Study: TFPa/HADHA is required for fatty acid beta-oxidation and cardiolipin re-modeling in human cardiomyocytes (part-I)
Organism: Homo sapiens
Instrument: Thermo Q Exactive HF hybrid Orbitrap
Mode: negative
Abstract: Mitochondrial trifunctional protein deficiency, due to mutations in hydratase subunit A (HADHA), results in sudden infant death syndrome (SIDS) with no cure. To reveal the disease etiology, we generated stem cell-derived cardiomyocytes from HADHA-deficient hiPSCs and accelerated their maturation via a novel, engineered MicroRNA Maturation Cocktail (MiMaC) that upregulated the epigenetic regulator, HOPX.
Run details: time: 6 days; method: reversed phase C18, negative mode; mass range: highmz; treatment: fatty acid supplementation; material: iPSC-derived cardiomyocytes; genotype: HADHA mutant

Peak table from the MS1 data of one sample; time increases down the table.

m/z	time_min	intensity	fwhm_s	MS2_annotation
1590.0732	4.48	2.8e5	3
1566.0746	4.48	2.7e5	3
1622.0609	4.48	1.8e5	4
1553.0813	4.48	1.7e5	4
1496.0438	4.49	1.0e7	2	C80H153O20P2-
1559.0524	4.49	8.5e5	2
1612.0784	4.49	6.4e5	4
1535.0534	4.49	5.0e5	3
1581.0268	4.49	1.7e5	3
1585.0688	4.50	1.3e6	3
1649.0842	4.50	4.5e5	3
1616.0897	4.50	4.1e5	3
1624.0800	4.50	3.2e5	5
1509.0383	4.50	2.5e5	3
1598.0656	4.50	2.5e5	5
1643.1122	4.50	2.0e5	8
1518.0247	4.50	1.6e5	3
1503.0635	4.50	1.5e5	3
1674.0924	4.50	5.2e5	6
1700.1025	4.50	3.3e5	5
1607.0485	4.50	2.8e5	3
1592.0901	4.50	2.6e5	7
1696.0733	4.52	2.0e5	5
1593.0950	4.55	2.2e5	6
1568.0883	4.56	1.7e5	3
1569.0939	4.56	1.5e5	3
1489.0964	4.60	3.6e5	2
1513.0945	4.60	1.8e5	2
1476.1017	4.60	1.5e5	5
1532.1366	4.61	3.5e5	4
1440.1071	4.61	2.4e5	5
1548.1626	4.61	1.5e5	4
1448.1005	4.61	1.7e5	4
1823.9048	4.61	1.5e5	4
1464.1498	4.62	5.2e6	3
1450.1347	4.62	1.8e6	4
1491.1084	4.62	4.3e5	4
1546.1533	4.62	3.4e5	4
1477.1012	4.62	2.3e5	5
1518.1308	4.65	5.2e5	5
1590.1325	4.65	1.0e6	4
1503.1123	4.65	2.1e5	5
1515.1126	4.67	9.1e5	2
1537.0943	4.68	2.8e5	2
1701.1174	4.68	2.1e5	2
1650.0929	4.68	2.0e5	2
1626.0961	4.70	2.9e5	2
1568.0865	4.70	2.8e5	2
1593.0908	4.70	2.2e5	2
1618.1046	4.70	2.2e5	2
1518.0731	4.70	6.7e5	3
1543.0602	4.70	1.6e5	4
1571.1062	4.71	1.5e5	3
1520.0855	4.71	4.4e5	3
1456.0605	4.73	2.6e5	3
1207.7700	4.73	9.8e5	4
1470.0765	4.73	8.2e5	2
1233.7849	4.73	6.3e5	3
1540.0522	4.74	6.3e5	3
1493.1322	4.74	3.5e5	2
1563.1094	4.74	1.9e5	3
1593.0934	4.77	2.4e5	2
1802.1511	4.78	6.7e5	3
1701.1159	4.78	6.0e5	3
1562.0529	4.78	4.8e5	3
1259.8000	4.78	3.0e5	4
1688.1182	4.78	2.7e5	1
1728.1336	4.78	2.1e5	3
1544.0818	4.78	1.5e5	6
1719.1492	4.78	1.5e5	2
1776.1387	4.79	6.5e6	3
1619.1116	4.79	2.7e6	3
1798.1179	4.79	4.2e5	3
1522.1068	4.79	3.6e5	3
1726.1205	4.79	2.1e5	3
1524.1137	4.79	1.7e5	3
1508.0915	4.79	1.6e5	3
1651.0848	4.79	1.5e5	3
1609.0680	4.80	3.6e5	2
1523.1104	4.80	3.4e5	3
1452.0435	4.81	3.2e5	2
1669.1279	4.82	1.6e6	2
1502.0598	4.84	7.2e5	2
1558.1062	4.84	5.0e5	5
1545.1658	4.84	1.7e5	2
1572.1216	4.84	1.5e6	4
1608.1223	4.84	1.1e6	3
1622.1369	4.84	3.8e6	3
1594.1053	4.86	2.5e5	4
1528.0748	4.87	6.3e5	3
1645.1268	4.88	2.9e5	2
1648.1517	4.88	7.6e5	3
1570.0998	4.88	3.2e5	4
1595.1095	4.88	3.2e5	5
1634.1381	4.88	2.4e5	2
1598.1355	4.89	1.1e6	5
1554.0904	4.89	3.7e5	3
1584.1217	4.89	3.6e5	3
1478.0593	4.89	3.6e5	3
1672.1462	4.90	2.4e5	2
1586.1347	4.90	1.8e5	3
1674.1678	4.90	4.9e5	3
1660.1531	4.90	1.7e5	3
1534.1037	4.91	2.2e5	3
1505.0771	4.91	3.0e5	3
1611.1414	4.91	4.6e5	3
1624.1522	4.93	1.5e6	3
1574.1375	4.93	3.2e6	3
1560.1218	4.93	9.3e5	3
1596.1194	4.93	7.3e5	4
1908.8884	4.94	1.5e5	3
1546.1061	4.95	3.5e6	4
1507.0951	4.96	1.3e6	3
1496.0703	4.96	8.3e5	3
1253.7731	4.96	6.1e5	4
1529.0622	4.96	4.0e5	3
1313.7948	4.96	2.8e5	4
1568.0879	4.96	2.5e5	4
1424.0226	4.97	1.6e5	3
1255.7790	4.97	1.9e5	4
1500.0756	4.98	1.3e7	3
1539.0847	4.98	2.9e6	3
1578.0941	4.98	1.0e6	3
1600.1580	4.98	5.5e5	3
1489.0485	4.98	4.6e5	3
1528.0583	4.98	4.5e5	2
1586.1393	4.98	2.3e5	3
1425.0266	4.98	1.9e5	3
1572.1207	4.99	2.4e6	3
1533.1119	4.99	1.1e6	2
1526.0914	4.99	6.4e5	2
1595.1065	4.99	2.6e5	3
1565.0976	4.99	1.9e5	4
1626.1683	5.01	8.0e5	3
1515.0639	5.01	5.0e5	3
1612.1533	5.01	3.3e5	3
1548.1017	5.02	2.5e6	3
1554.0747	5.02	1.1e6	4
1279.8267	5.02	2.8e5	4
1258.0304	5.02	2.0e5	2
1530.0559	5.03	1.7e6	3
1533.0641	5.05	2.8e5	2
1556.0793	5.05	7.2e5	4
1522.0862	5.05	6.9e5	6
1512.0441	5.05	5.2e5	2
1480.0415	5.05	3.7e5	2
1581.0976	5.05	2.5e5	4
1504.0684	5.05	2.1e5	3
1552.0296	5.05	1.8e5	2
1604.1088	5.05	1.7e5	11
1536.0583	5.05	1.5e5	2
1505.0721	5.07	2.1e5	3
1538.0651	5.07	1.5e5	3
1576.1313	5.09	2.1e5	3
1626.1699	5.10	7.2e5	3
1608.1592	5.10	5.6e5	3
1600.1522	5.10	3.4e5	6
1612.1571	5.10	3.2e5	3
1594.1300	5.10	2.8e5	4
1499.0899	5.10	2.5e5	4
1538.0927	5.10	2.1e5	2
1556.1066	5.12	6.4e5	4
1506.0903	5.12	3.3e5	3
1524.1016	5.12	1.1e6	3
1482.0556	5.12	2.8e5	2
1634.1756	5.12	2.8e5	4
1514.0590	5.12	2.7e5	3
1622.1510	5.12	1.8e5	7
1564.1077	5.14	1.9e5	3
1606.1326	5.14	1.5e5	6
1582.1342	5.15	2.2e5	9
1652.1893	5.15	1.7e5	3
1599.1417	5.16	3.0e5	6
1610.1739	5.18	1.7e5	3
1637.1911	5.18	1.5e5	3
1490.0984	5.21	1.1e6	2
1488.0423	5.21	3.1e5	2
1468.0138	5.21	6.3e5	3
1512.0636	5.21	5.2e5	3
1464.0450	5.21	3.8e5	3
1496.0565	5.21	1.9e5	3
1639.1114	5.21	1.9e5	2
1465.0468	5.23	2.8e5	2
1468.1152	5.23	1.7e5	3
1446.0339	5.23	1.5e7	3
1261.8153	5.23	2.7e6	4
1516.1106	5.23	7.3e5	3
1369.0525	5.23	1.5e5	4
1453.1120	5.24	4.9e6	3
1235.7996	5.24	9.3e5	4
1472.0491	5.26	1.1e7	3
1506.0888	5.26	7.3e5	3
1520.2181	5.26	5.0e5	3
1564.0943	5.26	4.5e5	3
1542.1261	5.26	2.9e5	3
1490.0603	5.26	2.5e5	3
1599.2121	5.26	1.7e5	3
1479.1276	5.27	4.0e6	3
1573.1890	5.27	5.0e5	3
1571.1748	5.27	3.5e5	3
